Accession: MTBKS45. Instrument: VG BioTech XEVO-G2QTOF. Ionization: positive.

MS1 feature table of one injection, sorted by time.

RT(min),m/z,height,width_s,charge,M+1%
11.49,289.141,4.8e2,2,-,-
11.49,503.334,3.5e2,2,1,40
11.49,182.191,4.9e2,3,-,-
11.49,104.107,4.7e2,2,-,-
11.49,371.255,3.6e2,1,-,-
11.49,391.282,3.3e2,1,1,22
11.49,234.016,2.9e2,1,-,-
11.49,271.186,6.6e2,3,-,-
11.49,233.081,5.1e2,2,-,-
11.49,234.020,4.0e2,2,-,-
11.49,459.304,3.3e2,1,-,-
11.49,339.346,2.9e2,1,-,-
11.50,406.324,3.5e2,1,-,-
11.50,170.096,4.6e2,8,-,-
11.50,424.305,4.0e2,1,-,-
11.50,415.286,3.7e2,3,-,-
11.50,591.380,3.4e2,2,-,-
11.50,171.153,4.9e2,1,-,-
11.50,450.301,2.9e2,2,-,-
11.51,215.126,4.7e2,2,-,-
11.51,174.124,2.7e2,1,-,-
11.51,217.104,2.7e2,2,-,-
11.51,217.107,3.0e2,1,-,-
11.51,273.171,5.3e2,1,-,-
11.51,171.149,5.5e2,1,-,-
11.51,115.085,2.9e2,1,-,-
11.52,503.339,3.4e2,2,-,-
11.52,174.129,5.2e2,2,-,-
11.52,215.124,4.3e2,1,-,-
11.52,273.176,3.1e2,1,-,-
11.53,621.273,4.7e2,2,-,-
11.53,652.285,6.0e2,2,1,22
11.53,547.363,3.2e2,2,-,-
11.53,171.152,2.7e2,1,-,-
11.53,671.275,3.0e2,2,1,41
11.53,459.305,3.0e2,2,-,-
11.53,1214.580,5.1e2,1,-,-
11.53,623.284,5.1e2,1,-,-
11.53,694.249,3.2e2,1,-,-
11.53,661.234,3.0e2,1,-,-
11.54,689.238,4.3e2,2,1,44
11.54,130.158,3.2e2,2,-,-
11.54,623.291,4.4e2,1,-,-
11.54,182.193,4.1e2,1,-,-
11.54,196.064,2.7e2,2,-,-
11.54,693.232,5.1e2,1,-,-
11.54,622.274,5.0e2,2,-,-
11.54,610.290,5.0e2,1,-,-
11.54,640.286,4.9e2,1,1,32
11.54,677.235,3.6e2,1,-,-
11.54,648.252,4.8e2,1,-,-
11.54,503.332,3.6e2,1,-,-
11.55,635.417,2.8e2,1,-,-
11.55,368.299,2.8e2,2,-,-
11.56,170.100,3.5e2,1,-,-
11.56,591.390,3.2e2,3,-,-
11.57,422.298,4.6e2,2,-,-
11.57,231.101,4.9e2,1,-,-
11.57,359.242,4.2e2,1,-,-
11.57,249.208,2.9e2,1,-,-
11.57,215.127,5.0e2,2,-,-
11.57,182.190,4.7e2,4,-,-
11.57,429.236,5.4e2,1,-,-
11.57,115.086,3.0e2,1,-,-
11.58,391.280,2.7e2,1,-,-
11.58,112.089,3.0e2,1,-,-
11.58,104.106,6.0e2,1,-,-
11.58,647.237,2.8e2,1,-,-
11.58,233.078,5.9e2,2,-,-
11.58,229.138,4.7e2,1,-,-
11.58,174.126,5.1e2,0,-,-
11.58,422.301,4.2e2,1,-,-
11.58,415.274,3.5e2,1,-,-
11.58,311.315,3.4e2,1,-,-
11.58,187.126,3.0e2,1,-,-
11.59,289.141,5.9e2,3,-,-
11.59,359.241,3.8e2,1,-,-
11.59,217.103,2.8e2,1,-,-
11.59,449.204,3.7e2,0,1,34
11.59,606.273,3.7e2,1,-,-
11.59,391.282,3.7e2,1,-,-
11.60,139.915,3.6e2,3,-,-
11.60,547.360,2.7e2,1,-,-
11.60,158.095,2.8e2,3,-,-
11.60,245.122,3.6e2,1,-,-
11.61,409.270,3.0e2,1,-,-
11.61,459.311,2.8e2,1,-,-
11.61,171.149,5.8e2,1,-,-
11.61,503.333,3.2e2,3,-,-
11.61,229.139,3.9e2,1,-,-
11.61,217.105,4.2e2,1,-,-
11.61,429.248,4.0e2,1,-,-
11.61,336.325,2.7e2,1,-,-
11.61,231.101,4.8e2,2,1,17
11.61,359.237,2.9e2,1,-,-
11.62,608.302,5.2e2,1,-,-
11.62,449.196,3.6e2,3,-,-
11.62,433.223,3.7e2,0,-,-
11.62,442.284,3.0e2,1,-,-
11.62,149.023,2.7e2,1,-,-
11.63,229.141,4.1e2,1,-,-
11.63,422.307,3.5e2,1,-,-
11.63,158.097,3.4e2,1,-,-
11.64,174.128,6.0e2,2,-,-
11.64,102.127,3.7e2,2,-,-
11.64,591.385,2.7e2,1,-,-
11.64,231.098,4.7e2,4,-,-
11.64,608.298,3.9e2,1,-,-
11.64,375.221,6.6e2,1,-,-
11.64,196.068,3.4e2,1,-,-
11.65,375.208,3.5e2,1,-,-
11.65,173.079,2.7e2,1,-,-
11.65,101.072,6.1e2,1,-,-
11.65,234.021,4.0e2,1,-,-
11.65,170.097,3.5e2,5,-,-
11.65,249.205,2.7e2,1,-,-
11.65,215.125,6.4e2,2,-,-
11.66,229.140,5.6e2,3,-,-
11.66,139.916,4.1e2,1,-,-
11.66,233.077,5.2e2,1,-,-
11.66,182.191,5.2e2,1,-,-
11.66,503.337,2.7e2,1,-,-
11.66,289.140,3.6e2,1,-,-
11.67,146.977,3.7e2,1,-,-
11.67,171.149,4.1e2,4,-,-
11.67,122.924,3.2e2,1,-,-
11.67,354.283,3.0e2,2,-,-
11.68,819.509,3.6e2,0,-,-
11.68,231.096,2.9e2,2,-,-
11.68,803.528,3.3e2,1,1,51
11.68,249.204,2.7e2,1,-,-
11.69,415.280,4.9e2,1,-,-
11.69,231.105,3.1e2,1,-,-
11.69,150.026,2.7e2,2,-,-
11.69,170.099,3.7e2,1,-,-
11.69,422.324,6.4e2,2,-,-
11.69,820.525,5.0e2,2,-,-
11.69,170.096,4.1e2,2,-,-
11.69,436.341,2.7e2,1,-,-
11.70,273.164,4.3e2,2,-,-
11.70,459.310,3.0e2,2,-,-
11.70,147.930,2.9e2,1,-,-
11.70,249.207,4.5e2,2,-,-
11.70,289.137,4.9e2,1,-,-
11.70,820.511,4.9e2,2,-,-
11.70,233.077,4.2e2,2,-,-
11.70,261.152,3.1e2,1,-,-
11.71,174.128,4.4e2,2,-,-
11.71,271.191,5.9e2,1,-,-
11.71,170.093,4.1e2,1,-,-
11.71,804.560,2.7e2,2,-,-
11.71,229.144,3.0e2,2,-,-
11.72,196.063,4.7e2,3,-,-
11.72,139.914,3.7e2,1,-,-
11.72,251.187,3.2e2,1,-,-
11.72,130.160,3.7e2,1,-,-
11.72,170.099,3.3e2,1,-,-
11.73,372.318,4.5e2,1,-,-
11.73,129.055,3.2e2,1,-,-
11.73,215.122,2.9e2,2,-,-
11.73,187.127,2.8e2,2,-,-
11.73,249.208,4.0e2,1,-,-
11.73,231.100,5.3e2,7,-,-
11.73,217.104,4.1e2,1,-,-
11.73,259.190,2.8e2,1,-,-
11.73,431.231,4.4e2,1,-,-
11.73,271.977,4.0e2,1,-,-
11.73,279.161,3.8e2,1,-,-
11.73,547.351,2.9e2,1,-,-
11.73,411.278,5.8e2,2,-,-
11.73,196.065,3.5e2,1,-,-
11.74,411.271,5.0e2,1,-,-
11.74,414.273,3.5e2,1,-,-
11.74,402.358,5.1e2,1,-,-
11.74,431.240,5.9e2,2,-,-
11.74,229.140,4.8e2,4,-,-
11.74,372.318,3.8e2,1,-,-
11.74,217.107,3.6e2,1,-,-
11.75,375.220,5.3e2,3,-,-
11.75,679.438,3.0e2,1,-,-
11.75,234.023,4.1e2,1,-,-
11.75,411.271,3.6e2,1,-,-
11.75,146.980,5.2e2,1,-,-
11.76,171.149,5.2e2,2,-,-
11.76,394.295,3.8e2,0,-,-
11.76,547.360,2.8e2,2,-,-
11.76,215.127,5.4e2,1,-,-
11.76,271.971,3.3e2,2,-,-
11.76,431.251,3.2e2,1,-,-
11.77,279.096,6.5e2,2,-,-
11.77,115.089,3.0e2,1,-,-
11.77,196.065,4.1e2,1,-,-
11.77,233.079,5.5e2,3,-,-
11.77,338.341,3.7e2,1,-,-
11.77,273.166,5.2e2,1,-,-
11.77,413.260,4.9e2,1,-,-
11.77,809.528,3.1e2,1,-,-
11.78,187.128,2.8e2,1,-,-
11.78,149.022,3.6e2,1,-,-
11.78,368.300,3.9e2,1,-,-
11.78,393.291,3.9e2,1,-,-
11.78,217.104,3.8e2,2,-,-
11.78,249.207,3.8e2,3,-,-
11.78,229.136,3.5e2,1,-,-
11.79,196.063,5.3e2,2,-,-
11.79,786.472,3.3e2,1,-,-
11.79,229.143,5.0e2,3,-,-
11.79,430.245,5.8e2,1,-,-
11.79,785.457,6.2e2,2,1,31
11.79,271.973,2.9e2,3,-,-
11.80,229.140,4.1e2,1,-,-
11.80,251.186,3.5e2,1,-,-
11.80,158.097,3.3e2,3,-,-
11.80,233.079,4.4e2,3,-,-
11.81,174.128,5.1e2,8,-,-
11.81,149.025,2.8e2,2,-,-
11.81,289.136,3.2e2,1,-,-
11.82,289.142,4.4e2,4,-,-
11.82,234.018,6.0e2,4,-,-
11.82,273.111,2.9e2,1,-,-
11.82,217.102,2.7e2,1,-,-
11.82,338.341,2.9e2,2,-,-
11.83,170.099,3.8e2,1,-,-
11.83,182.190,5.2e2,3,-,-
11.84,391.280,4.0e2,1,-,-
11.84,591.392,2.6e2,1,-,-
11.84,112.087,4.6e2,1,-,-
11.84,229.140,4.6e2,2,-,-
11.84,368.302,3.7e2,2,-,-
11.84,409.282,3.8e2,1,-,-
11.84,196.064,5.0e2,3,-,-
11.84,249.206,4.8e2,5,-,-
11.84,104.108,3.3e2,1,-,-
11.85,338.336,3.0e2,1,-,-
11.85,139.913,3.2e2,1,-,-
11.85,233.081,4.5e2,1,-,-
11.85,130.160,3.3e2,2,-,-
11.85,279.096,5.8e2,1,-,-
11.86,187.126,2.9e2,1,-,-
11.86,112.084,2.7e2,1,-,-
11.86,262.184,2.7e2,1,-,-
11.86,215.126,5.7e2,5,-,-
11.86,233.079,4.5e2,1,-,-
11.86,217.106,4.9e2,2,-,-
11.86,112.089,4.6e2,1,-,-
11.86,359.238,3.0e2,2,-,-
11.86,207.158,2.7e2,1,-,-
11.87,327.194,3.3e2,2,-,-
11.87,196.067,5.2e2,1,-,-
11.87,422.306,2.8e2,1,-,-
11.88,122.926,2.8e2,1,-,-
11.88,171.150,6.0e2,5,-,-
11.88,182.192,5.3e2,1,-,-
11.88,231.103,4.4e2,2,-,-
11.88,187.123,2.7e2,1,-,-
11.88,229.142,5.8e2,1,-,-
11.89,429.237,4.5e2,1,-,-
11.89,262.183,3.3e2,1,-,-
11.90,368.301,3.9e2,2,-,-
11.90,196.065,5.6e2,5,-,-
11.90,233.080,4.9e2,2,-,-
11.90,102.128,3.3e2,2,-,-
11.90,112.088,4.8e2,2,-,-
11.90,231.098,4.5e2,1,-,-
11.90,182.188,3.4e2,1,-,-
11.90,338.342,2.9e2,1,-,-
11.90,229.141,5.6e2,2,-,-
11.90,271.977,3.9e2,1,-,-
11.91,354.284,3.5e2,1,-,-
11.91,173.079,3.1e2,3,-,-
11.91,234.016,4.1e2,1,-,-
11.91,391.285,3.1e2,1,-,-
11.91,289.152,2.7e2,1,-,-
11.91,422.305,2.8e2,1,-,-
11.92,327.190,2.7e2,1,-,-
11.92,375.217,6.1e2,2,-,-
11.92,234.021,5.6e2,2,-,-
11.92,249.211,3.6e2,1,-,-
11.92,158.097,3.5e2,1,-,-
11.92,245.113,5.0e2,1,-,-
11.93,139.915,3.8e2,6,-,-
11.93,419.317,3.4e2,1,-,-
11.93,251.188,2.7e2,2,-,-
11.93,207.160,2.6e2,4,-,-
11.93,174.131,5.1e2,1,-,-
11.93,280.095,3.1e2,1,-,-
11.93,271.975,2.7e2,1,-,-
11.94,234.024,4.9e2,1,-,-
11.94,289.141,3.8e2,2,-,-
11.94,146.984,3.2e2,1,-,-
11.94,375.213,4.9e2,2,-,-
11.94,368.302,3.4e2,1,-,-
11.94,170.097,4.5e2,2,-,-
11.94,422.311,3.9e2,1,-,-
11.94,338.342,2.6e2,2,-,-
11.94,249.209,3.8e2,1,-,-
11.95,112.087,4.7e2,2,-,-
11.95,104.107,4.6e2,1,-,-
11.95,375.209,3.4e2,1,-,-
11.96,217.104,5.4e2,1,-,-
11.96,171.149,4.4e2,4,-,-
11.96,422.300,3.1e2,1,-,-
11.96,233.080,6.5e2,3,-,-
11.96,187.130,2.7e2,1,-,-
11.96,245.117,6.3e2,1,-,-
11.96,249.207,4.7e2,2,-,-
11.97,182.191,4.7e2,4,-,-
11.97,130.159,3.3e2,1,-,-
11.97,217.107,4.5e2,2,-,-
11.98,368.304,3.4e2,1,-,-
11.98,354.286,3.0e2,2,-,-
11.98,287.156,3.7e2,1,-,-
11.98,279.091,6.5e2,2,-,-
11.98,457.278,4.9e2,1,-,-
11.98,371.258,3.3e2,1,-,-
11.99,173.078,3.7e2,1,-,-
11.99,570.464,2.7e2,1,-,-
11.99,215.125,5.7e2,3,1,14
11.99,231.101,4.2e2,6,-,-
12.00,327.193,2.8e2,1,-,-
12.00,146.981,6.2e2,6,-,-
12.00,215.128,4.9e2,3,-,-
12.00,158.097,3.4e2,3,-,-
12.00,338.340,3.0e2,2,-,-
12.00,419.316,6.2e2,6,-,-
12.00,234.024,3.4e2,1,-,-
12.01,112.088,4.2e2,1,-,-
12.01,217.104,4.5e2,4,-,-
12.01,271.975,3.7e2,1,-,-
12.01,368.304,3.1e2,2,-,-
12.01,229.142,5.7e2,4,-,-
12.02,182.192,4.6e2,1,-,-
12.02,289.142,4.2e2,1,-,-
12.02,130.160,3.4e2,2,-,-
12.03,112.087,4.8e2,1,-,-
12.03,249.208,4.1e2,2,-,-
12.03,271.979,3.1e2,3,-,-
12.04,229.142,5.6e2,2,-,-
12.04,375.211,5.6e2,1,-,-
12.04,233.081,5.0e2,2,-,-
12.04,171.151,4.3e2,2,-,-
12.04,173.082,2.8e2,0,-,-
12.04,196.069,2.7e2,1,-,-
12.04,503.334,2.9e2,1,-,-
12.04,289.145,3.9e2,1,-,-
12.05,102.128,3.6e2,2,-,-
12.05,321.314,3.2e2,1,-,-
12.05,251.186,2.8e2,1,-,-
12.05,266.155,5.8e2,1,-,-
12.05,217.102,3.1e2,1,-,-
12.05,359.240,3.1e2,1,-,-
12.05,231.103,2.9e2,1,-,-
12.05,207.160,2.8e2,3,-,-
12.06,170.096,4.2e2,3,-,-
12.06,149.024,2.9e2,1,-,-
12.06,354.287,2.7e2,3,-,-
12.06,171.153,4.5e2,1,-,-
12.06,266.151,5.0e2,1,-,-
12.06,375.209,4.1e2,1,-,-
12.06,228.199,2.8e2,1,-,-
12.07,457.273,5.6e2,1,-,-
12.07,217.105,5.0e2,4,-,-
12.07,228.197,3.7e2,1,-,-
12.08,102.092,2.9e2,1,-,-
12.08,249.209,2.6e2,1,-,-
12.08,231.102,3.9e2,1,-,-
12.08,289.138,3.3e2,1,-,-
12.08,429.236,3.4e2,1,-,-
12.08,234.025,3.3e2,1,-,-
12.08,112.089,3.0e2,1,-,-
12.08,327.194,3.3e2,1,-,-
12.09,251.184,3.9e2,1,-,-
12.09,419.318,2.7e2,0,-,-
12.09,457.272,5.1e2,1,-,-
12.09,173.079,3.4e2,2,-,-
12.09,429.239,5.5e2,8,-,-
12.09,217.103,3.9e2,2,-,-
12.09,182.191,5.8e2,6,-,-
12.10,174.131,3.9e2,1,-,-
12.10,196.065,3.5e2,3,-,-
12.10,266.153,2.8e2,1,-,-
12.10,359.240,3.0e2,2,-,-
12.10,368.300,4.4e2,1,-,-
12.10,104.107,3.8e2,5,-,-
12.11,457.279,3.2e2,1,-,-
12.11,231.098,3.2e2,4,-,-
12.11,234.018,5.1e2,2,-,-
12.12,245.118,6.6e2,1,-,-
12.12,327.194,3.0e2,1,-,-
12.12,207.163,2.9e2,1,-,-
12.12,249.206,3.0e2,2,-,-
12.13,149.023,2.6e2,1,-,-
12.13,705.140,3.9e2,1,-,-
12.13,217.102,3.7e2,2,-,-
12.13,102.091,3.4e2,1,-,-
12.13,122.922,2.7e2,4,-,-
12.13,229.141,5.8e2,4,-,-
12.14,104.109,3.2e2,3,-,-
12.14,217.107,3.7e2,1,-,-
12.14,371.253,2.8e2,1,-,-
